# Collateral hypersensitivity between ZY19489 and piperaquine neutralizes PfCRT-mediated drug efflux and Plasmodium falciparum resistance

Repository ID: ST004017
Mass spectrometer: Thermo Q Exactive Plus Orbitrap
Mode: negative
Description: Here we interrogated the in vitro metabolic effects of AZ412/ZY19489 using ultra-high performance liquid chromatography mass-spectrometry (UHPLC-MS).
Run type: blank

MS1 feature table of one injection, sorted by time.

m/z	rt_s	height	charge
403.189	1174	1.1e5	-
412.234	1174	1.1e5	-
420.240	1174	1.1e5	-
320.200	1174	1.0e5	-
537.391	1174	8.5e4	-
324.195	1174	7.9e4	-
317.200	1174	7.5e4	-
278.213	1174	6.9e4	-
482.397	1174	6.8e4	-
392.293	1174	6.1e4	-
363.266	1174	6.0e4	-
269.176	1174	5.9e4	-
391.274	1175	2.9e5	-
268.155	1175	2.4e5	-
336.195	1175	1.3e5	-
440.358	1175	9.3e4	-
402.229	1175	7.0e4	-
325.250	1175	5.0e5	1
378.229	1175	3.3e5	1
362.217	1175	2.0e5	-
349.213	1175	1.5e5	-
301.205	1175	1.3e5	-
418.292	1175	1.1e5	-
393.270	1175	1.0e5	-
426.298	1175	8.1e4	-
461.266	1175	7.0e4	-
356.200	1175	6.2e4	-
323.206	1175	5.3e4	-
346.260	1176	2.7e5	-
592.542	1176	2.3e5	1
361.221	1176	8.4e4	-
596.500	1176	6.6e4	-
354.284	1176	6.4e4	-
336.255	1176	6.3e4	-
408.310	1177	4.0e5	1
723.565	1177	3.9e5	1
647.537	1177	2.4e5	1
431.335	1177	2.1e5	-
648.460	1177	1.4e5	-
583.506	1177	1.4e5	-
607.506	1177	1.2e5	-
608.537	1177	1.1e5	-
499.284	1177	1.0e5	-
406.243	1177	9.7e4	-
633.496	1177	9.0e4	-
680.595	1177	8.0e4	-
543.291	1177	7.9e4	-
402.265	1177	6.9e4	-
501.277	1177	5.1e5	1
432.331	1177	4.5e5	1
666.470	1177	3.9e5	1
609.522	1177	2.4e5	1
637.454	1177	2.3e5	1
757.510	1177	2.2e5	1
716.535	1177	2.2e5	1
688.491	1177	2.2e5	1
625.517	1177	2.2e5	1
721.549	1177	2.1e5	-
545.283	1177	2.1e5	-
422.295	1177	2.1e5	-
544.287	1177	2.0e5	-
663.470	1177	1.4e5	-
718.502	1177	1.3e5	-
675.602	1177	1.1e5	-
627.533	1177	9.9e4	-
681.518	1177	9.4e4	-
739.560	1177	8.3e4	-
555.474	1177	7.5e4	-
709.512	1177	7.5e4	-
682.465	1177	7.0e4	-
667.502	1178	4.9e5	1
576.402	1178	3.6e5	1
313.214	1178	3.4e5	1
471.292	1178	3.1e5	-
668.486	1178	3.0e5	1
386.328	1178	2.7e5	-
403.237	1178	1.9e5	-
624.460	1178	1.6e5	-
716.556	1178	1.5e5	-
543.224	1178	1.5e5	-
665.523	1178	1.4e5	-
611.538	1178	1.3e5	-
694.574	1178	1.1e5	-
664.454	1178	9.6e4	-
467.185	1178	9.0e4	-
298.239	1178	7.9e4	-
429.277	1178	6.8e4	-
449.264	1178	4.4e5	1
500.280	1178	3.9e5	-
430.256	1178	3.6e5	1
652.492	1178	3.5e5	1
338.234	1178	3.3e5	1
690.507	1178	2.9e5	-
636.460	1178	1.8e5	-
649.553	1178	1.6e5	-
719.533	1178	1.4e5	-
733.512	1178	1.1e5	-
487.300	1178	1.1e5	-
772.549	1178	1.0e5	-
707.497	1178	1.0e5	-
692.486	1178	1.0e5	-
678.470	1178	9.9e4	-
515.292	1178	9.8e4	-
593.527	1178	9.3e4	-
526.495	1178	8.4e4	-
663.507	1178	8.2e4	-
372.312	1178	7.5e4	-
422.274	1178	7.1e4	-
707.533	1178	6.9e4	-
333.231	1178	6.6e4	-
398.210	1179	3.6e5	-
703.539	1179	3.5e5	1
336.291	1179	3.0e5	-
634.480	1179	1.6e5	-
568.433	1179	1.5e5	-
326.263	1179	1.2e5	-
665.486	1179	1.2e5	-
400.207	1179	1.2e5	-
595.506	1179	1.1e5	-
527.479	1179	1.1e5	-
377.208	1179	9.5e4	-
425.230	1179	8.5e4	-
675.533	1179	7.9e4	-
356.317	1179	7.0e4	-
321.255	1179	6.2e4	-
260.187	1179	3.2e5	-
274.181	1179	7.6e4	-
441.406	1180	1.6e5	-
495.260	1180	9.2e4	-
737.545	1180	8.1e4	-
358.224	1181	4.0e5	1
265.192	1181	2.9e5	-
384.195	1181	2.0e5	-
415.282	1181	1.5e5	-
461.182	1181	1.2e5	-
257.176	1181	9.9e4	-
399.214	1181	9.5e4	-
484.412	1181	9.2e4	-
374.217	1181	9.1e4	-
371.328	1181	8.3e4	-
426.323	1181	8.1e4	-
291.160	1181	8.1e4	-
316.192	1181	7.4e4	-
251.177	1181	7.3e4	-
260.166	1181	6.8e4	-
691.501	1181	6.5e4	-
495.381	1181	6.3e4	-
374.197	1181	5.6e4	-
359.292	1181	4.2e5	1
263.213	1181	3.3e5	-
367.303	1181	1.3e5	-
299.270	1181	1.1e5	-
430.301	1181	8.4e4	-
354.249	1181	6.5e4	-
277.192	1181	6.0e4	-
323.234	1182	4.3e5	1
262.181	1182	2.9e5	-
636.533	1182	2.5e5	1
384.276	1182	2.2e5	-
404.227	1182	1.8e5	-
304.192	1182	1.6e5	-
301.250	1182	1.6e5	-
578.418	1182	1.3e5	-
398.266	1182	1.2e5	-
343.297	1182	7.3e4	-
341.318	1182	6.6e4	-
372.214	1182	4.9e5	-
280.179	1182	4.4e5	-
294.208	1182	3.8e5	1
410.339	1182	3.5e5	1
401.302	1182	2.6e5	-
536.371	1182	2.5e5	1
395.256	1182	2.2e5	-
339.266	1182	1.8e5	-
608.428	1182	1.8e5	-
250.153	1182	1.8e5	-
373.244	1182	1.4e5	-
411.251	1182	1.3e5	-
350.253	1182	1.3e5	-
609.460	1182	1.2e5	-
359.212	1182	1.1e5	-
423.251	1182	9.8e4	-
403.231	1182	8.6e4	-
400.290	1182	8.3e4	-
304.156	1182	8.2e4	-
374.266	1182	7.4e4	-
467.349	1182	7.3e4	-
275.129	1182	6.6e4	-
336.182	1182	6.1e4	-
293.140	1183	7.6e4	-
286.203	1183	4.0e5	1
355.297	1183	3.9e5	1
316.229	1183	2.1e5	-
470.397	1183	1.9e5	-
279.160	1183	1.9e5	-
385.179	1184	3.0e5	-
644.465	1184	1.5e5	-
418.292	1184	1.5e5	-
661.553	1184	1.2e5	-
388.233	1184	1.2e5	-
